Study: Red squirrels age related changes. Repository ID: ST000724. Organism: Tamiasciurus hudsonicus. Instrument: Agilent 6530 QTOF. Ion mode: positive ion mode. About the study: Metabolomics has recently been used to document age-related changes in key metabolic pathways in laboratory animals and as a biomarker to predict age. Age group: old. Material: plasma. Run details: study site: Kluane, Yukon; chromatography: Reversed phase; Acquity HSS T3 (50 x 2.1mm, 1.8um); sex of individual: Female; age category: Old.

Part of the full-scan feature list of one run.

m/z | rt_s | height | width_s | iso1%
347.258 | 1336 | 2.5e4 | 3 | 23
143.959 | 1336 | 3.0e4 | 7 | -
639.411 | 1336 | 2.9e4 | 3 | -
321.241 | 1336 | 2.8e4 | 3 | 23
650.403 | 1336 | 2.8e4 | 3 | 37
672.386 | 1336 | 2.2e4 | 3 | 40
683.434 | 1337 | 2.2e4 | 3 | 44
267.648 | 1337 | 9.9e4 | 6 | 27
518.323 | 1338 | 6.7e5 | 6 | 27
515.314 | 1338 | 8.5e4 | 5 | 55
610.372 | 1338 | 3.3e4 | 4 | -
525.300 | 1338 | 2.1e4 | 4 | 45
762.979 | 1338 | 4.1e4 | 4 | 89
524.301 | 1338 | 3.5e4 | 2 | 51
496.342 | 1339 | 4.0e6 | 4 | 29
991.676 | 1339 | 2.3e6 | 3 | 56
522.357 | 1340 | 2.5e5 | 3 | 29
454.294 | 1340 | 2.6e4 | 3 | -
540.322 | 1341 | 2.1e4 | 3 | 57
546.356 | 1342 | 5.6e5 | 3 | 30
568.337 | 1342 | 1.6e5 | 4 | 30
594.377 | 1342 | 2.3e5 | 3 | 32
292.655 | 1342 | 3.7e4 | 4 | 30
648.385 | 1343 | 8.3e4 | 3 | 35
357.240 | 1343 | 2.0e4 | 3 | 24
616.358 | 1343 | 1.9e4 | 3 | 36
570.354 | 1343 | 6.3e4 | 3 | 37
592.337 | 1343 | 2.4e4 | 3 | 35
125.986 | 1344 | 5.9e4 | 5 | -
143.959 | 1344 | 3.2e4 | 21 | -
280.263 | 1344 | 2.4e4 | 3 | -
704.413 | 1344 | 2.4e4 | 3 | 42
84.960 | 1344 | 2.3e4 | 5 | -
636.389 | 1344 | 3.4e4 | 3 | 32
682.430 | 1344 | 2.3e4 | 2 | 41
280.656 | 1345 | 8.8e4 | 5 | 30
522.357 | 1346 | 2.8e6 | 4 | 31
544.339 | 1346 | 6.3e5 | 4 | 29
541.329 | 1346 | 7.4e4 | 4 | 58
550.316 | 1346 | 3.1e4 | 4 | 61
802.001 | 1346 | 2.9e4 | 3 | 96
289.642 | 1346 | 2.9e4 | 5 | 32
480.310 | 1347 | 8.8e4 | 3 | 25
502.292 | 1347 | 2.1e4 | 3 | 27
354.410 | 1348 | 2.0e4 | 3 | 30
620.393 | 1348 | 8.0e4 | 4 | 33
548.371 | 1348 | 3.4e4 | 3 | -
184.985 | 1349 | 2.7e4 | 15 | -
622.407 | 1349 | 2.6e4 | 3 | 31
674.409 | 1349 | 4.2e4 | 3 | 37
367.191 | 1350 | 2.2e4 | 3 | 23
730.430 | 1350 | 2.5e4 | 3 | 40
572.371 | 1350 | 2.4e4 | 3 | 40
510.357 | 1351 | 6.6e5 | 3 | 27
377.267 | 1351 | 4.7e5 | 3 | 22
532.339 | 1351 | 3.0e5 | 3 | 26
355.284 | 1351 | 9.3e4 | 3 | 22
274.655 | 1351 | 3.1e4 | 4 | 29
263.237 | 1351 | 3.1e4 | 3 | 20
372.311 | 1351 | 2.5e4 | 3 | 26
197.120 | 1351 | 2.5e4 | 3 | 24
337.273 | 1352 | 3.0e4 | 3 | 25
636.420 | 1353 | 2.6e4 | 3 | 39
482.361 | 1353 | 6.7e4 | 3 | 28
504.342 | 1353 | 2.3e4 | 4 | 32
548.372 | 1354 | 3.9e5 | 3 | 30
570.353 | 1354 | 1.6e5 | 3 | 31
293.663 | 1354 | 2.5e4 | 3 | 33
688.418 | 1354 | 2.6e4 | 3 | 39
666.432 | 1354 | 2.4e4 | 3 | 37
279.232 | 1355 | 1.2e5 | 3 | 19
696.442 | 1355 | 4.5e4 | 3 | 39
646.405 | 1355 | 4.2e4 | 5 | 40
718.428 | 1355 | 4.0e4 | 3 | 39
668.393 | 1355 | 3.8e4 | 4 | 38
335.152 | 1355 | 3.6e4 | 3 | 19
748.443 | 1355 | 3.1e4 | 4 | 41
317.179 | 1355 | 2.9e4 | 3 | 21
868.529 | 1355 | 2.6e4 | 9 | 46
750.452 | 1355 | 2.4e4 | 5 | 46
746.457 | 1355 | 2.3e4 | 8 | 47
846.544 | 1355 | 2.2e4 | 9 | 45
854.549 | 1356 | 2.1e4 | 7 | 43
524.372 | 1356 | 1.1e6 | 3 | 29
546.354 | 1356 | 3.3e5 | 3 | 27
650.436 | 1358 | 5.8e4 | 3 | 37
678.433 | 1358 | 4.6e4 | 4 | 36
652.421 | 1358 | 3.2e4 | 3 | 33
704.443 | 1358 | 3.1e4 | 5 | 41
672.420 | 1358 | 3.1e4 | 5 | 37
700.423 | 1358 | 2.4e4 | 4 | 41
706.431 | 1358 | 2.2e4 | 4 | 37
682.406 | 1358 | 4.7e4 | 3 | 39
508.377 | 1359 | 1.1e5 | 3 | 29
694.426 | 1359 | 5.3e4 | 4 | 39
530.358 | 1359 | 3.2e4 | 3 | -
624.388 | 1359 | 2.3e4 | 3 | 34
878.540 | 1359 | 2.1e4 | 11 | -
638.403 | 1359 | 2.1e5 | 3 | 35
661.399 | 1359 | 4.2e4 | 2 | -
